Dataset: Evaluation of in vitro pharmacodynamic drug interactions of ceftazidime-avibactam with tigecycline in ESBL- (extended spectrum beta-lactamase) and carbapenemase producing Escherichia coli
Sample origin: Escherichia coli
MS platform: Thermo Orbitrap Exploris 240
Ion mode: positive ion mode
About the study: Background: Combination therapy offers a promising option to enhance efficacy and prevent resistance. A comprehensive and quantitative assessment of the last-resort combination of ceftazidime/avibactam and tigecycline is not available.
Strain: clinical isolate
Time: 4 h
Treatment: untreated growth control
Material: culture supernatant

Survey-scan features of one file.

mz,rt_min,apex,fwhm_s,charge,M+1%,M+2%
697.453,13.01,1.8e6,6,1,25,-
355.250,13.01,1.0e6,6,-,-,-
60.056,13.01,8.9e5,6,-,-,-
112.087,13.01,6.4e5,9,-,-,-
130.097,13.02,2.2e6,7,1,8,-
512.293,13.02,8.0e5,6,-,-,-
175.150,13.04,1.6e6,8,-,-,-
115.086,13.04,6.9e5,24,-,-,-
72.081,13.05,2.8e6,7,-,-,-
175.125,13.05,2.1e6,11,1,14,-
171.149,13.05,7.8e5,6,-,-,-
118.086,13.07,3.8e6,5,-,-,-
175.127,13.07,7.3e5,10,-,-,-
285.084,13.10,1.6e6,7,1,10,-
375.224,13.10,1.5e6,7,-,-,-
416.225,13.10,9.4e5,9,1,24,-
421.186,13.10,5.8e5,6,-,-,-
131.129,13.12,4.0e6,5,-,-,-
118.086,13.12,4.0e6,6,-,-,-
429.245,13.12,7.8e5,6,1,20,-
633.338,13.12,5.7e5,13,2,79,-
204.134,13.12,5.5e5,6,-,-,-
244.165,13.13,5.8e6,19,1,12,-
272.172,13.13,1.7e6,21,1,17,-
401.214,13.13,1.2e6,5,1,16,-
201.111,13.13,7.9e5,5,-,-,-
479.724,13.13,7.7e5,5,2,42,-
432.220,13.13,5.3e5,6,-,-,-
72.081,13.15,2.9e6,17,-,-,-
103.123,13.15,2.2e6,4,-,-,-
311.173,13.15,7.7e5,6,-,-,-
372.224,13.15,5.5e5,10,-,-,-
114.102,13.18,6.1e5,6,-,-,-
303.112,13.21,1.3e6,8,-,-,-
213.098,13.21,9.1e5,12,-,-,-
512.282,13.22,1.1e6,9,1,33,-
104.120,13.22,9.5e5,13,-,-,-
103.121,13.25,1.2e6,10,-,-,-
69.070,13.25,1.1e6,13,-,-,-
481.316,13.25,8.4e5,4,-,-,-
129.102,13.27,4.7e6,3,1,17,-
346.208,13.27,2.7e6,7,1,19,-
358.208,13.27,1.8e6,12,1,17,-
286.151,13.27,5.9e5,7,-,-,-
161.128,13.27,5.6e5,6,-,-,-
371.232,13.28,1.3e6,10,1,21,-
103.121,13.28,1.1e6,12,-,-,-
86.107,13.28,1.0e6,4,-,-,-
655.340,13.28,5.4e5,11,1,41,-
225.127,13.30,5.8e6,10,1,9,-
148.110,13.30,3.2e6,8,1,10,-
148.119,13.30,7.6e5,6,-,-,-
317.193,13.30,6.4e5,9,-,-,-
284.171,13.30,6.3e5,18,-,-,-
477.270,13.30,6.0e5,6,-,-,-
132.102,13.31,6.5e6,6,-,-,-
136.106,13.31,2.2e6,9,-,-,-
86.098,13.31,1.6e6,11,-,-,-
373.208,13.31,7.3e5,8,-,-,-
439.218,13.33,3.5e6,7,1,22,-
147.119,13.33,9.6e5,7,-,-,-
228.417,13.33,6.8e5,12,-,-,-
147.117,13.35,2.7e6,6,-,-,-
542.293,13.35,1.5e6,9,1,23,-
101.107,13.35,8.2e5,8,-,-,-
173.128,13.35,7.4e5,13,-,-,-
130.082,13.35,5.5e5,6,-,-,-
228.418,13.35,5.2e5,7,-,-,-
277.139,13.36,2.5e6,6,1,17,-
147.108,13.36,1.9e6,4,-,-,-
130.089,13.36,9.0e5,6,-,-,-
103.126,13.36,7.0e5,6,-,-,-
333.213,13.38,6.2e6,7,1,15,-
695.328,13.38,1.2e6,14,2,57,-
86.099,13.38,5.7e5,13,-,-,-
375.223,13.39,4.5e6,7,1,19,3
396.236,13.39,9.9e5,10,2,35,-
459.267,13.39,8.2e5,8,-,-,-
569.777,13.39,7.5e5,9,2,60,-
490.250,13.41,3.7e6,6,1,20,-
376.219,13.41,7.4e5,9,1,16,-
557.303,13.42,2.7e6,8,1,25,-
507.277,13.42,2.5e6,10,2,51,-
331.208,13.42,1.3e6,8,1,16,-
388.219,13.42,5.8e5,15,-,-,-
218.150,13.44,2.6e6,7,1,12,-
494.308,13.44,9.2e5,16,-,-,-
445.240,13.44,5.7e5,8,-,-,-
84.081,13.45,3.8e6,7,-,-,-
205.118,13.45,5.6e5,7,-,-,-
72.081,13.47,2.6e6,9,-,-,-
258.145,13.47,8.6e5,7,1,11,-
247.658,13.47,6.0e5,8,-,-,-
249.045,13.48,2.2e6,7,-,-,-
175.119,13.50,2.9e6,21,-,-,-
245.038,13.50,9.3e5,6,-,-,-
304.161,13.52,1.7e6,6,1,11,-
662.311,13.52,6.7e5,20,-,-,-
285.203,13.53,3.4e6,7,1,14,-
143.105,13.53,8.6e5,7,-,-,-
304.174,13.53,6.9e5,7,-,-,-
150.058,13.56,2.8e6,20,-,-,-
213.098,13.58,6.3e6,6,1,7,2
118.086,13.58,3.9e6,41,-,-,-
72.081,13.59,2.6e6,9,-,-,-
90.055,13.59,2.4e6,12,-,-,-
690.312,13.59,1.1e6,12,2,72,-
276.166,13.61,2.5e6,7,1,11,-
501.376,13.61,1.5e6,9,1,23,4
251.192,13.61,8.3e5,9,2,26,-
526.243,13.61,5.9e5,11,2,77,-
397.256,13.62,3.2e6,8,1,20,2
104.070,13.62,1.7e6,34,-,-,-
427.709,13.62,1.2e6,11,2,43,-
289.187,13.62,8.9e5,9,1,12,-
290.146,13.62,7.7e5,5,-,-,-
360.199,13.66,8.8e5,6,1,13,-
354.177,13.66,8.7e5,7,1,17,-
409.753,13.67,7.7e5,8,2,39,-
243.109,13.67,5.9e5,7,-,-,-
281.134,13.67,5.6e5,6,-,-,-
276.155,13.69,2.3e6,6,1,11,-
120.065,13.69,1.4e6,241,-,-,-
247.153,13.69,7.5e5,7,-,-,-
766.869,13.72,5.7e5,12,2,78,-
70.065,13.73,5.5e6,17,1,5,-
115.086,13.73,5.2e6,7,1,5,-
490.250,13.73,2.1e6,7,1,23,-
421.212,13.73,6.3e5,12,-,-,-
301.223,13.75,3.6e6,15,1,17,-
262.139,13.76,3.2e6,6,1,15,-
87.100,13.76,1.1e6,41,-,-,-
129.102,13.78,4.5e6,9,-,-,-
150.058,13.78,2.8e6,8,-,-,-
481.316,13.78,6.9e5,7,1,30,-
129.604,13.78,5.5e5,7,-,-,-
588.407,13.79,3.5e6,8,1,32,7
258.194,13.79,8.7e5,7,1,11,-
240.171,13.79,8.7e5,7,1,13,-
294.707,13.81,3.2e6,8,2,32,-
266.166,13.83,6.7e5,8,2,27,-
526.298,13.83,6.5e5,9,1,23,-
439.195,13.83,6.4e5,8,2,42,-
577.775,13.84,8.3e5,15,2,52,-
276.156,13.84,5.4e5,6,-,-,-
318.213,13.84,5.3e5,6,-,-,-
277.163,13.86,1.2e6,7,1,7,-
243.109,13.86,9.3e5,8,-,-,-
450.712,13.86,6.8e5,7,2,46,-
374.214,13.86,6.0e5,8,1,19,-
425.262,13.87,4.3e6,11,1,19,3
118.086,13.87,3.9e6,6,-,-,-
213.135,13.87,1.7e6,8,2,19,-
512.282,13.87,8.2e5,12,1,33,-
256.645,13.89,8.8e5,11,-,-,-
390.209,13.89,5.7e5,8,-,-,-
90.055,13.90,2.6e6,13,1,5,-
425.214,13.90,7.8e5,6,1,20,-
200.139,13.92,1.8e6,8,1,11,-
467.706,13.92,8.6e5,7,2,42,-
499.736,13.92,5.5e5,9,2,42,-
150.058,13.93,2.9e6,23,-,-,-
690.312,13.93,2.8e6,15,2,59,-
240.132,13.93,7.3e5,13,-,-,-
218.142,13.93,7.3e5,14,-,-,-
436.199,13.93,5.3e5,7,2,51,-
360.199,13.95,1.5e6,6,1,11,-
218.157,13.95,8.7e5,13,-,-,-
479.222,13.96,6.0e5,9,2,50,-
74.060,13.98,5.5e5,12,-,-,-
70.065,13.99,3.7e6,16,-,-,-
131.089,13.99,5.5e5,8,-,-,-
201.123,14.01,2.8e6,6,1,10,-
218.154,14.01,1.7e6,5,-,-,-
218.158,14.01,6.0e5,5,-,-,-
90.055,14.03,2.5e6,23,-,-,-
84.081,14.03,1.4e6,24,-,-,-
218.144,14.03,5.3e5,6,-,-,-
577.282,14.06,6.5e5,7,1,25,23
294.148,14.07,4.5e6,10,1,13,6
103.123,14.07,3.7e6,12,-,-,-
724.372,14.09,5.5e5,19,-,-,-
74.060,14.09,5.3e5,5,-,-,-
72.081,14.10,2.5e6,7,-,-,-
249.158,14.10,7.8e5,10,-,-,-
334.161,14.10,7.3e5,6,-,-,-
489.241,14.10,5.7e5,7,-,-,-
230.150,14.12,1.1e6,7,1,9,-
84.080,14.13,6.7e5,5,-,-,-
393.198,14.13,6.2e5,7,2,34,-
405.198,14.13,6.0e5,6,-,-,-
186.016,14.15,6.4e6,10,1,3,-
118.086,14.15,3.9e6,23,-,-,-
72.081,14.15,2.5e6,12,-,-,-
88.039,14.15,2.4e6,10,-,-,-
405.209,14.15,1.0e6,6,1,13,-
371.025,14.15,6.2e5,7,-,-,-
74.060,14.15,5.6e5,20,-,-,-
503.318,14.16,9.6e5,7,1,26,-
256.645,14.16,9.5e5,7,-,-,-
